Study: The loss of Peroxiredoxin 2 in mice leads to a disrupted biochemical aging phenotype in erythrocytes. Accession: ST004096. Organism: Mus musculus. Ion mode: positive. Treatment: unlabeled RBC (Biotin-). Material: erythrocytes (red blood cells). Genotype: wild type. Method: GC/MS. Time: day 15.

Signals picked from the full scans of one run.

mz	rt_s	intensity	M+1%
72.5	620	1.6e5	-
129.1	620	1.1e5	-
69.1	620	6.1e4	-
86.2	622	6.5e4	-
145.8	623	6.7e4	-
149.0	624	8.4e4	-
133.1	624	9.5e4	15
76.7	624	7.9e4	-
209.1	625	1.3e5	-
328.1	625	1.2e5	30
253.0	625	7.9e4	-
327.1	625	2.1e5	-
405.1	625	1.3e5	-
156.2	625	7.9e4	-
149.0	627	8.7e4	-
265.2	627	7.1e4	-
264.2	627	2.1e5	-
86.2	628	8.4e4	-
77.1	629	1.1e5	-
149.1	630	7.2e4	-
281.1	630	9.6e4	-
174.2	631	9.7e4	-
428.4	631	1.5e5	40
518.4	631	1.3e5	-
189.2	631	8.8e4	-
520.3	631	6.2e4	53
74.1	631	1.9e5	-
148.1	631	8.2e4	-
100.0	631	7.1e4	-
209.2	631	6.9e4	-
191.0	631	9.1e4	-
146.3	631	7.6e4	-
299.1	631	6.9e4	-
133.0	633	6.7e4	-
95.9	633	9.4e4	-
146.5	634	1.1e5	-
191.3	634	9.8e4	-
156.1	634	9.2e4	-
221.2	634	6.5e4	-
281.0	635	1.1e5	-
206.1	636	7.9e4	-
104.1	636	1.7e5	-
103.2	636	1.0e5	-
56.0	636	7.5e4	-
85.3	636	6.2e4	-
105.1	637	2.6e5	-
90.2	637	2.2e5	-
117.1	637	1.8e5	-
55.2	637	1.7e5	-
247.4	637	1.7e5	-
71.1	637	1.5e5	-
245.6	637	1.4e5	-
77.0	637	1.1e5	-
119.0	637	9.1e4	-
134.1	637	8.6e4	-
106.1	637	6.7e4	-
78.1	637	1.5e5	-
65.1	637	1.2e5	-
79.1	637	1.2e5	-
69.1	637	1.1e5	-
56.3	637	9.4e4	-
115.1	637	7.6e4	-
146.8	638	1.2e5	-
86.0	638	8.3e4	-
299.2	639	6.2e4	-
209.1	641	1.3e5	-
208.1	642	1.5e5	-
96.0	642	9.2e4	-
281.1	644	1.2e5	-
146.4	644	1.6e5	-
315.6	644	1.6e5	-
217.8	644	1.0e5	-
126.1	644	7.9e4	-
314.6	644	7.8e4	-
170.4	644	6.4e4	-
228.3	644	2.8e5	-
146.1	644	2.5e5	-
218.2	644	2.2e5	-
114.1	644	2.1e5	-
130.1	644	2.1e5	-
172.3	644	2.1e5	-
129.2	644	2.0e5	-
202.2	644	1.9e5	-
131.1	644	1.9e5	-
229.3	644	1.8e5	-
154.3	644	1.7e5	-
214.2	644	1.7e5	-
88.1	644	1.7e5	-
115.1	644	1.6e5	-
77.0	644	1.4e5	-
69.1	644	1.4e5	-
112.0	644	1.3e5	-
140.1	644	1.2e5	-
191.1	644	1.1e5	-
132.1	644	1.1e5	-
55.1	644	1.0e5	-
103.1	644	1.0e5	-
117.1	644	1.0e5	-
127.4	644	1.0e5	-
58.2	644	9.8e4	-
